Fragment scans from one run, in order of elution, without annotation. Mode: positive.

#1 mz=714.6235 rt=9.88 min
- 119.093	7
- 133.104	10
- 159.003	7
- 166.112	7
- 177.138	7
- 181.079	7
- 195.129	9
- 213.121	8
- 237.223	7
- 269.165	6
- 307.262	100
- 308.261	20
- 433.305	12
- 521.404	6
- 560.505	8
- 562.521	8
- 575.489	9
- 714.628	16

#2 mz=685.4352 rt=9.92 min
- 109.102	2
- 142.940	2
- 307.262	18
- 308.265	10
- 310.314	1
- 361.216	1
- 417.305	2
- 423.202	7
- 497.275	2
- 573.302	4
- 616.529	49
- 617.533	16
- 618.537	3
- 629.296	2
- 629.367	19
- 630.369	8
- 638.515	2
- 685.436	100

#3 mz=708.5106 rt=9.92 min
- 245.220	3
- 383.134	11
- 439.202	50
- 440.207	13
- 446.186	3
- 495.264	61
- 496.268	29
- 497.267	5
- 551.326	100
- 551.469	3
- 552.330	35
- 553.331	11
- 607.392	47
- 608.400	19
- 609.393	6
- 638.487	3
- 663.454	12
- 664.450	5

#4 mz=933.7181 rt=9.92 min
- 247.132	16
- 335.221	29
- 485.365	15
- 635.471	14
- 653.477	20
- 681.503	14
- 764.579	21
- 765.603	15
- 793.600	18
- 804.626	34
- 805.626	13
- 845.627	86
- 846.618	46
- 847.632	17
- 915.710	34
- 916.705	24
- 931.713	100
- 933.720	87

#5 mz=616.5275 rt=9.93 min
- 157.084	3
- 191.105	3
- 208.195	3
- 223.215	2
- 257.229	2
- 269.134	2
- 281.249	6
- 311.158	4
- 311.292	2
- 323.182	5
- 338.366	2
- 352.371	2
- 378.199	2
- 614.535	2
- 616.529	100

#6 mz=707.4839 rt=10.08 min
- 99.086	5
- 125.081	6
- 144.092	5
- 149.133	5
- 163.115	5
- 257.188	5
- 300.320	6
- 337.272	5
- 359.248	6
- 495.262	8
- 551.324	10
- 552.328	9
- 639.494	100
- 640.495	51
- 663.450	7
- 705.384	5
- 705.473	6
- 705.591	36

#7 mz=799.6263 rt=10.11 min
- 161.132	1
- 164.115	1
- 182.977	1
- 239.137	1
- 260.168	1
- 262.253	2
- 283.269	3
- 284.264	3
- 309.279	2
- 319.224	1
- 353.250	1
- 412.292	1
- 466.349	1
- 500.339	1
- 631.480	1
- 639.487	1
- 662.510	1
- 799.624	100

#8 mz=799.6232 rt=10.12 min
- 135.075	3
- 135.123	2
- 161.095	3
- 178.993	3
- 183.123	3
- 197.057	2
- 197.084	2
- 217.110	2
- 261.234	3
- 262.250	4
- 283.262	4
- 284.280	5
- 303.243	2
- 447.194	2
- 562.517	2
- 617.442	3
- 797.612	5
- 799.629	100

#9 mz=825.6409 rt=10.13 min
- 100.079	1
- 147.118	2
- 214.251	1
- 225.102	1
- 230.179	1
- 270.130	1
- 283.258	1
- 309.226	1
- 309.277	3
- 310.273	3
- 311.282	2
- 369.218	1
- 529.357	1
- 653.460	2
- 822.707	1
- 823.600	2
- 823.635	2
- 825.642	100

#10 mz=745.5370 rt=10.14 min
- 247.128	10
- 317.208	7
- 335.219	14
- 433.305	100
- 434.310	30
- 435.317	9
- 492.320	16
- 505.325	6
- 605.408	4
- 613.479	4
- 616.445	4
- 657.447	38
- 658.450	20
- 659.462	5
- 727.537	4
- 728.532	6
- 743.460	4
- 745.540	10

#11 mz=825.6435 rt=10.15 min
- 101.072	2
- 165.120	1
- 173.008	1
- 173.117	1
- 175.146	1
- 181.120	1
- 206.973	1
- 225.015	4
- 247.125	1
- 261.141	1
- 274.273	1
- 309.274	4
- 310.280	3
- 475.314	2
- 544.350	1
- 755.590	1
- 822.684	1
- 825.640	100

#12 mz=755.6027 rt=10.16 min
- 184.069	1
- 283.263	3
- 284.270	2
- 311.291	1
- 474.384	1
- 496.369	1
- 497.364	1
- 669.513	1
- 685.425	1
- 734.586	2
- 755.601	100

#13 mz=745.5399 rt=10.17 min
- 283.261	5
- 335.221	14
- 336.217	5
- 433.307	100
- 434.310	32
- 435.315	5
- 491.309	7
- 492.324	26
- 493.327	12
- 505.331	13
- 506.329	9
- 615.441	8
- 616.448	25
- 617.447	11
- 657.447	17
- 658.453	10
- 743.518	5
- 745.537	11

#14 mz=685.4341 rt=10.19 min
- 685.437	100

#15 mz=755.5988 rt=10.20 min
- 97.079	19
- 184.077	5
- 369.331	4
- 495.271	8
- 496.346	5
- 551.295	4
- 551.332	4
- 607.369	4
- 665.459	5
- 685.433	100
- 686.331	4
- 686.433	42
- 687.427	8
- 687.457	9
- 720.405	4
- 722.417	5
- 738.622	4
- 755.602	67

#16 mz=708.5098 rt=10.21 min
- 283.262	3
- 383.139	3
- 439.200	18
- 440.206	4
- 495.265	98
- 496.268	29
- 497.276	4
- 551.328	100
- 552.330	33
- 553.336	6
- 607.390	72
- 608.394	28
- 609.399	5
- 663.453	39
- 664.455	16
- 665.467	4

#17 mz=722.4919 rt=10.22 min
- 439.200	13
- 440.204	3
- 495.264	48
- 496.267	16
- 497.272	3
- 551.327	50
- 552.330	18
- 553.331	4
- 607.389	35
- 608.393	13
- 609.393	3
- 663.452	15
- 664.452	7
- 665.459	3
- 685.433	100
- 686.437	5

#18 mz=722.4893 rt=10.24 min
- 439.201	9
- 495.262	43
- 496.267	14
- 497.268	3
- 551.326	44
- 552.328	18
- 553.333	3
- 607.386	37
- 608.391	15
- 609.392	3
- 663.449	15
- 664.454	8
- 665.457	2
- 685.431	100
- 686.432	5

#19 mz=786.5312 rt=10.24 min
- 123.091	20
- 124.089	100
- 125.088	17
- 439.197	2
- 440.211	3
- 495.261	22
- 496.265	3
- 551.332	28
- 552.334	6
- 607.383	19
- 608.391	7
- 663.451	12
- 664.462	6
- 782.622	5

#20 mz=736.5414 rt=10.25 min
- 177.112	30
- 236.149	74
- 283.260	38
- 309.274	92
- 474.379	85
- 480.375	46
- 495.255	48
- 496.357	44
- 498.371	54
- 599.510	46
- 607.390	44
- 608.387	75
- 647.412	100
- 648.404	33
- 663.432	34
- 720.370	32
- 734.622	30
- 736.543	37

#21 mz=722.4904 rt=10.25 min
- 439.204	4
- 495.264	22
- 496.268	8
- 551.326	21
- 552.330	7
- 607.390	13
- 608.392	5
- 663.454	7
- 664.454	3
- 685.434	100
- 686.438	5

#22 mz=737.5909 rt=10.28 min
- 144.099	1
- 164.008	1
- 236.149	1
- 309.284	1
- 310.284	1
- 311.285	1
- 474.379	6
- 475.380	1
- 480.360	1
- 495.268	1
- 498.372	1
- 499.381	1
- 573.494	1
- 599.510	1
- 607.390	1
- 734.592	2
- 735.592	1
- 737.590	100

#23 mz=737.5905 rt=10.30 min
- 95.085	1
- 236.150	4
- 237.154	1
- 309.272	1
- 310.283	1
- 431.297	1
- 456.367	2
- 474.377	8
- 475.378	2
- 480.370	1
- 498.376	3
- 499.384	1
- 599.499	3
- 607.387	1
- 734.588	3
- 735.598	2
- 735.650	1
- 737.589	100

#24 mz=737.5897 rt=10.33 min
- 162.108	5
- 164.005	4
- 236.149	38
- 239.239	6
- 263.227	5
- 456.366	8
- 459.182	4
- 474.378	49
- 475.373	11
- 480.369	7
- 498.369	19
- 499.390	6
- 573.513	5
- 599.511	11
- 600.526	6
- 734.587	15
- 735.583	11
- 737.593	100

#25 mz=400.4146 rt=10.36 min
- 175.077	5
- 180.179	5
- 235.057	6
- 278.093	5
- 282.237	6
- 282.313	100
- 283.327	9
- 284.331	12
- 296.342	11
- 300.301	9
- 300.325	17
- 311.292	8
- 319.149	5
- 338.356	6
- 344.354	39
- 345.356	9
- 368.361	7
- 397.442	6

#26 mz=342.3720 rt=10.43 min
- 125.131	6
- 128.140	6
- 201.045	6
- 206.013	5
- 206.999	5
- 212.247	11
- 215.089	5
- 216.232	8
- 240.265	10
- 254.285	94
- 255.287	7
- 256.289	7
- 272.262	6
- 272.297	24
- 272.748	6
- 273.300	14
- 282.317	13
- 340.393	100

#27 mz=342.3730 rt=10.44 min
- 156.155	5
- 156.177	6
- 198.230	6
- 212.243	9
- 216.229	7
- 226.241	8
- 240.270	9
- 254.195	6
- 254.284	100
- 255.286	26
- 256.303	10
- 272.293	77
- 273.298	8
- 282.313	11
- 283.323	5
- 310.341	15
- 340.394	62
- 342.378	6

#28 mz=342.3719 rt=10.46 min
- 97.104	3
- 118.934	3
- 188.777	3
- 198.218	3
- 212.236	4
- 226.250	3
- 240.270	7
- 254.239	3
- 254.284	100
- 255.291	14
- 256.300	8
- 272.292	38
- 273.300	4
- 282.317	6
- 283.320	3
- 310.351	3
- 311.353	3
- 340.397	31

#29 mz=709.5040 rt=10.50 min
- 300.330	5
- 343.219	5
- 439.201	26
- 440.206	9
- 495.263	100
- 496.263	26
- 537.159	5
- 551.328	95
- 552.333	30
- 553.334	10
- 607.390	61
- 608.390	41
- 609.393	10
- 641.506	53
- 642.513	28
- 663.449	45
- 664.461	35
- 707.409	10

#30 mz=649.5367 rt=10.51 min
- 137.141	1
- 191.103	1
- 237.187	1
- 309.272	1
- 310.286	1
- 328.359	1
- 481.356	1
- 646.556	1
- 646.719	1
- 647.710	1
- 649.536	100

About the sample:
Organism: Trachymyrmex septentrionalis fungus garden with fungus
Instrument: maXis
Sample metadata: extract: dichloromethane-methanol 2:1; strain: JKS1884; material: fungus garden; method: C18 reverse phase, ESI positive, maXis Q-TOF
Data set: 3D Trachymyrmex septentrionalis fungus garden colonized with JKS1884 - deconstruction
